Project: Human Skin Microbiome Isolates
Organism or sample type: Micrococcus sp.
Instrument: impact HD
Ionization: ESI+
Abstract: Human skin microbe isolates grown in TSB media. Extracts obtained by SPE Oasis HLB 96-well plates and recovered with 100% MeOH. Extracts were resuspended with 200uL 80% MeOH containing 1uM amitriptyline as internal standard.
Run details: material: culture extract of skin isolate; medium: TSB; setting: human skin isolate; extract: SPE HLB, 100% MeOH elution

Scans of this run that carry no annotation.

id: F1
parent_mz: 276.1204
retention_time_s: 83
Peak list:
120.053:100
184.054:20
156.057:18
231.095:18
188.050:15
84.011:14
186.070:13
146.036:13
144.055:10
103.025:8
121.056:8
110.042:8
202.067:8
84.047:7
130.039:7
159.069:7
170.038:6
91.021:6
86.027:5
169.054:5
136.049:5
70.029:5
115.022:5
142.039:4
132.053:4
185.058:4
129.042:4

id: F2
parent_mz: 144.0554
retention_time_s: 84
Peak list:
144.055:100
115.026:49
117.029:30
128.024:28
103.024:27
91.023:18
113.001:13
127.027:13
77.003:13
129.029:13
142.040:13
116.031:9
90.013:8
89.007:8
126.014:6
118.038:5
111.991:5
95.020:4
102.016:4

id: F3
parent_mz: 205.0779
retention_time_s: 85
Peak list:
120.053:100
103.024:41
91.022:21
132.054:20
130.039:17
118.036:13
117.029:13
114.013:12
146.035:9
143.047:9
105.040:9
132.931:7
131.022:6
115.026:6
144.055:5
121.056:4

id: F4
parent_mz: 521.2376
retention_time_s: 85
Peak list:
261.109:100
262.112:20
136.050:14
155.058:7
233.112:6

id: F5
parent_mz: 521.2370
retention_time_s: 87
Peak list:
261.109:100
262.112:20
136.050:17
155.058:7
233.112:6

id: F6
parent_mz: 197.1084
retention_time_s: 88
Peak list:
154.050:100
124.084:43
70.030:41
197.109:30
169.111:22
153.042:21
141.113:12
98.028:11
100.045:11
107.020:9
72.046:9
155.054:7
137.045:7
111.999:6
84.048:6
98.944:6
120.053:5
180.080:5
126.051:4
152.083:4

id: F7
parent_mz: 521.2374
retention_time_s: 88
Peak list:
261.109:100
262.112:19
136.050:16
155.058:7
233.111:5

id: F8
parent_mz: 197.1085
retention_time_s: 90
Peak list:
154.049:100
70.030:48
124.084:42
197.109:40
169.111:28
153.042:15
100.045:13
72.046:12
98.029:12
141.112:10
180.080:8
155.055:7
107.019:6
152.082:6
137.045:6
111.998:5

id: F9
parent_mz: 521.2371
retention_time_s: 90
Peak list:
261.109:100
262.112:19
136.050:17
155.057:8
233.112:6

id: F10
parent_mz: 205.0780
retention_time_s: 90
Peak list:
120.053:100
103.024:39
91.022:30
132.054:25
130.039:15
114.015:12
118.037:11
105.039:7
131.023:7
117.031:6
143.047:5
146.036:5
121.055:4
115.025:4

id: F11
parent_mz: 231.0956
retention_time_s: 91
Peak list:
158.073:100
143.047:52
168.058:35
130.038:22
154.041:14
156.057:13
146.035:12
157.064:12
144.054:11
167.050:7
118.037:7
159.075:6
169.064:5

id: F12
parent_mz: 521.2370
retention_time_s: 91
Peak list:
261.108:100
262.112:18
136.050:15
155.057:7
233.112:5
107.019:4

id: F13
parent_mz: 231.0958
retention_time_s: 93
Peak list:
158.073:100
143.048:51
168.058:35
130.038:21
156.057:13
154.041:13
144.054:12
157.065:11
146.035:10
118.037:7
159.076:7
169.064:6
167.050:5

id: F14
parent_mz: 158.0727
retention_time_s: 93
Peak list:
143.048:100
115.026:18
117.029:14
142.040:13
158.072:12
130.038:11
156.057:8
116.033:8
144.050:7
92.988:4
128.023:4

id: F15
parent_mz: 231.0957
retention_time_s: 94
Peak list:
158.073:100
143.048:49
168.058:36
130.038:19
154.041:14
156.057:13
157.065:12
144.054:10
146.035:10
118.037:7
167.050:6
169.063:6
159.076:5

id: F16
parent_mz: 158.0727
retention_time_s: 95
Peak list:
143.048:100
115.026:18
142.039:16
117.029:14
130.038:11
158.073:11
116.034:8
156.057:7
144.051:7
92.989:4

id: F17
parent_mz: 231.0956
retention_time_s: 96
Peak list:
158.073:100
143.048:49
168.058:32
130.038:20
154.041:14
156.057:13
157.064:12
144.054:11
146.035:11
169.064:7
159.076:6
118.037:6
167.051:6

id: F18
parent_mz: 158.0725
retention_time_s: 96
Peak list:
143.048:100
115.025:20
117.029:16
142.040:15
130.039:11
158.072:9
144.052:7
156.056:7
116.032:5
91.021:4

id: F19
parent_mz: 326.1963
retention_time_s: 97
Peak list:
229.138:100
70.029:54
183.128:41
230.140:15
98.029:13
129.075:11
110.041:10
211.125:10
86.064:10
116.043:9
326.196:9
136.050:8
120.052:8
107.020:6
197.110:6
169.110:6
169.075:5
280.084:5
324.195:5
84.047:5
167.095:4
126.028:4

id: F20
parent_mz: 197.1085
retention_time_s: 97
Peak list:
154.050:100
70.030:48
124.085:45
197.109:30
169.111:26
98.029:24
153.042:21
72.046:14
141.113:13
100.045:12
155.054:7
137.045:6
111.998:5
180.080:5
126.051:5
152.083:4

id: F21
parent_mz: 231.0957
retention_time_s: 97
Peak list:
158.073:100
143.048:49
168.058:34
130.038:20
156.057:14
154.041:13
157.064:11
146.035:11
144.054:11
159.076:7
118.037:7
167.050:6
169.064:5

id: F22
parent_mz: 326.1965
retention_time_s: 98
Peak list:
229.137:100
70.030:46
183.127:42
98.030:10
230.142:8
116.042:8
211.125:8
326.196:7
86.064:7
136.051:7
197.107:6
169.112:6
110.042:6
120.053:5
129.074:5
126.028:5
86.028:5

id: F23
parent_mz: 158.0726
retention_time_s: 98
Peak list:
143.048:100
115.025:17
142.039:16
158.073:15
130.038:12
117.029:12
156.057:8
144.051:7
116.033:7
91.022:6
128.023:4

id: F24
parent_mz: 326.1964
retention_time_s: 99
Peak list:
229.137:100
70.030:38
183.128:34
136.050:9
230.141:8
98.029:8
326.197:8
120.054:7
211.126:7
86.064:6
129.076:6
110.042:5
84.048:4
169.112:4

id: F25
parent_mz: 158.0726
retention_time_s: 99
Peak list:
143.048:100
142.040:19
115.026:17
117.029:11
158.073:10
116.033:10
130.038:10
156.056:8
144.050:8

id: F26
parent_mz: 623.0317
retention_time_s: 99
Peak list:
540.004:100
623.032:86
477.985:39
558.015:33
393.963:26
475.989:23
455.984:21
413.970:16
415.966:13
331.944:11
541.008:9
351.951:8
289.930:8
457.977:6
373.957:5
395.959:5
353.947:5
290.913:5
360.678:5
291.925:5
125.964:5
333.939:4
269.924:4
287.934:4

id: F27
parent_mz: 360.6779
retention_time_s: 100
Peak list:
110.042:100
129.076:88
116.042:56
335.081:52
197.109:39
176.097:32
226.101:31
70.029:29
317.070:27
244.113:21
156.054:20
86.063:19
120.053:19
235.101:18
84.048:18
166.038:18
223.138:16
158.071:14
299.059:14
188.049:12
169.111:12
251.133:12
337.143:10
155.059:10
159.068:10
130.974:10
166.999:9
289.143:9

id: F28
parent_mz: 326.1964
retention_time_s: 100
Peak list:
229.137:100
70.030:61
183.128:37
86.064:12
98.029:10
136.050:9
116.043:9
120.054:9
129.075:9
230.141:7
155.058:7
110.042:6
211.125:6
261.109:6
326.196:5
84.048:5
107.020:5
317.071:4

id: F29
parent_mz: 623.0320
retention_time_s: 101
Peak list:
540.004:100
623.032:85
477.985:39
558.015:31
475.989:24
393.963:22
455.982:18
413.970:14
415.966:14
331.943:11
351.951:9
541.007:7
289.930:7
457.979:6
353.947:5
291.927:4
290.914:4
478.981:4
287.933:4
360.677:4
189.066:4
395.960:4

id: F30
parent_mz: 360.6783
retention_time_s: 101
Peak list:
110.042:100
129.076:83
116.042:57
335.081:52
197.108:46
84.047:26
176.096:24
317.071:24
70.029:24
156.053:22
226.101:21
86.063:16
158.073:15
181.040:14
251.134:14
299.059:14
130.975:13
244.113:13
169.111:12
84.012:11
115.058:11
198.110:11
120.054:11
188.050:11
223.137:11
235.103:11
127.060:10
159.070:10

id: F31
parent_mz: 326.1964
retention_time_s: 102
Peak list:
229.137:100
70.030:71
183.128:50
98.029:14
136.050:13
116.042:12
86.063:10
230.140:8
326.196:8
120.053:8
110.042:7
126.028:6
84.048:5
211.124:5
107.019:5
129.076:5
317.073:5
184.132:5
169.113:4

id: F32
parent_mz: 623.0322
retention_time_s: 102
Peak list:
540.004:100
623.032:88
477.985:39
558.015:29
393.963:23
455.983:21
475.989:21
413.970:15
415.965:14
331.944:12
541.007:9
351.951:8
457.978:6
289.930:6
353.946:6
373.955:5
290.914:4
269.924:4
287.934:4

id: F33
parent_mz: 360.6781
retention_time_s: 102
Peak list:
110.042:100
129.075:86
197.108:71
116.042:57
335.081:51
70.030:27
84.048:26
156.055:25
176.096:24
317.068:22
130.975:21
226.102:20
169.111:19
86.063:18
251.135:18
235.102:17
181.040:16
188.050:14
155.059:13
166.040:13
115.058:13
158.072:12
136.049:12
289.146:12
299.058:11
244.112:11
336.085:11
84.011:10

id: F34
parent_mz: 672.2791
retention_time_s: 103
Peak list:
672.278:100
572.262:14
280.083:9
670.282:8
261.110:6
472.155:6
554.165:6
155.058:5
129.076:4
554.250:4
573.263:4
654.268:4
171.054:3
317.090:3
655.259:3
189.066:3
669.348:3
473.162:3
127.059:3
229.138:3
244.112:3
454.146:3
555.250:2
226.102:2
524.254:2
213.107:2
340.122:2
255.026:2

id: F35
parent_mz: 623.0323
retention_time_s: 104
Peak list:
540.003:100
623.031:84
477.985:36
558.015:31
475.990:24
393.963:23
455.982:20
413.970:15
415.965:13
331.944:12
351.950:9
541.006:8
289.930:8
457.978:7
290.916:5
353.947:5
291.926:4
395.957:4
333.939:4
269.922:4

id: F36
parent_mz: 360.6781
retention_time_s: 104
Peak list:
110.042:100
129.076:94
197.109:75
116.042:57
335.081:37
84.048:29
70.030:24
176.097:22
148.988:21
317.070:19
130.974:18
226.100:17
251.134:17
169.110:16
235.102:16
188.049:16
299.059:14
156.054:14
223.137:14
86.063:13
120.052:13
234.107:13
166.037:12
127.060:12
84.011:11
198.110:11
136.048:11
143.094:10

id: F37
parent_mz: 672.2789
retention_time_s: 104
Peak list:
672.278:100
572.260:14
670.282:10
554.167:7
472.157:6
261.108:6
280.083:5
573.262:5
554.252:4
155.058:4
129.076:4
115.057:4
171.053:3
189.065:3
524.248:3
317.089:3
669.344:3
70.030:3
454.145:3
655.266:3
654.270:3
130.038:3
127.059:3
342.138:3
372.138:2
473.166:2
555.171:2
226.103:2

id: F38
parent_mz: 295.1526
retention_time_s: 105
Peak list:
164.070:100
136.049:53
119.021:12
165.072:10
91.022:9
98.944:5

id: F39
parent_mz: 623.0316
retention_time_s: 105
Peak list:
540.003:100
623.031:81
477.984:41
558.014:33
393.963:26
475.989:24
455.983:22
415.965:15
413.970:14
331.944:14
351.950:10
541.006:10
289.930:8
457.979:7
269.923:5
291.926:5
290.914:5
353.947:5
373.955:5
287.934:5
395.959:4
329.948:4

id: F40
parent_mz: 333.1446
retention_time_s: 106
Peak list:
188.050:100
146.035:51
159.068:28
187.123:19
101.041:10
144.056:10
189.053:9
132.054:9
205.077:8
86.064:7
130.038:6
118.036:6
142.098:5
120.052:4

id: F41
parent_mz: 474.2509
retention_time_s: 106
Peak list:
229.100:100
187.087:84
201.104:74
130.038:66
129.075:57
155.057:55
197.108:51
212.075:50
127.059:43
70.030:40
294.132:37
229.137:36
131.042:34
102.024:33
171.054:33
166.064:30
261.108:29
86.064:26
246.129:25
72.046:24
230.102:24
141.077:23
244.114:23
143.056:22
344.136:22
226.065:21
200.120:20
158.072:19

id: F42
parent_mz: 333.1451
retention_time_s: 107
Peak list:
188.050:100
146.035:52
159.068:32
187.123:16
144.056:11
189.054:11
132.054:9
101.040:8
205.077:7
118.036:7
170.038:7
86.064:6
130.039:6
147.040:5
142.097:5
120.053:4

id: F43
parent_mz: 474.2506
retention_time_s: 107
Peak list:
229.101:100
187.087:90
201.104:88
129.075:60
197.109:54
155.058:51
130.039:48
212.073:46
127.059:46
246.127:39
70.030:35
261.109:33
294.133:32
344.134:31
166.064:29
229.138:29
171.053:29
102.024:27
244.077:25
72.045:25
200.120:24
86.063:24
84.011:23
244.113:21
136.050:21
131.043:21
141.076:21
110.041:20

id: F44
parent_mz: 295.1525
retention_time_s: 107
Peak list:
164.070:100
136.050:45
91.022:11
165.072:10
119.021:9
231.096:6
137.053:5

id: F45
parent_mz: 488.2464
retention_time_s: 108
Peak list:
244.113:100
158.073:88
341.172:66
231.096:65
120.053:57
217.116:50
245.114:39
214.068:38
70.030:32
136.049:31
129.075:30
147.052:27
188.050:23
261.108:21
155.057:20
342.173:19
331.108:18
171.054:15
313.095:14
127.060:14
197.109:13
130.037:13
115.057:11
168.059:11
229.136:11
388.284:11
86.064:11
143.093:10

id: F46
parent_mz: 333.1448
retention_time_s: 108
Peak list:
188.050:100
146.035:53
159.068:31
144.055:13
187.123:10
189.053:10
132.054:9
205.078:8
101.040:8
86.063:7
118.037:7
170.039:5
130.039:5
120.053:4

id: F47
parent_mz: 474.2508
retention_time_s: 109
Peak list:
229.102:100
201.104:92
187.087:73
129.076:60
155.058:52
70.030:48
127.060:46
212.074:42
130.038:38
294.131:35
261.109:34
246.129:33
229.138:31
197.110:31
102.025:28
166.064:27
171.054:26
141.076:26
344.137:25
86.064:25
136.049:24
244.077:24
226.064:24
200.118:23
143.058:22
132.077:22
183.091:20
72.046:20

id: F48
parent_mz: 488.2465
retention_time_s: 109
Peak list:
158.072:100
244.113:95
231.095:78
341.172:62
120.053:54
217.116:47
214.068:47
245.114:38
261.109:29
70.030:28
188.050:28
136.050:26
147.052:26
129.075:25
342.174:21
171.054:20
155.058:20
127.060:16
110.042:16
388.283:15
130.038:14
115.058:13
197.108:11
143.057:11
130.023:11
227.086:11
226.101:11
331.109:10

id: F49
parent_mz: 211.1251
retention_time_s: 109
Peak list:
154.048:100
168.058:98
138.102:47
167.050:38
211.125:37
197.109:32
92.989:30
70.029:29
98.030:29
183.128:28
130.976:25
169.057:25
148.987:21
114.062:19
111.999:19
121.006:15
86.064:13
98.945:12
155.131:11
127.060:11
153.042:11
83.982:10
72.010:10
122.996:9
194.097:9
169.110:9
112.960:8
82.948:8

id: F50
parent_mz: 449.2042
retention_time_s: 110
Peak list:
185.072:100
129.076:82
175.087:75
130.060:70
116.042:70
110.042:69
335.082:63
203.084:62
171.053:53
155.058:52
191.002:48
120.053:46
136.051:45
104.022:45
70.029:39
84.048:39
86.064:38
127.060:37
405.217:36
449.208:35
157.074:35
159.089:34
115.057:34
86.028:34
130.975:34
143.056:33
141.038:31
141.077:30

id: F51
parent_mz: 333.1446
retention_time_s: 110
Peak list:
188.050:100
146.035:50
159.068:27
144.056:13
187.123:10
132.054:10
101.040:9
205.078:8
189.054:7
118.037:7
86.064:7
170.036:6
130.038:5
147.039:4
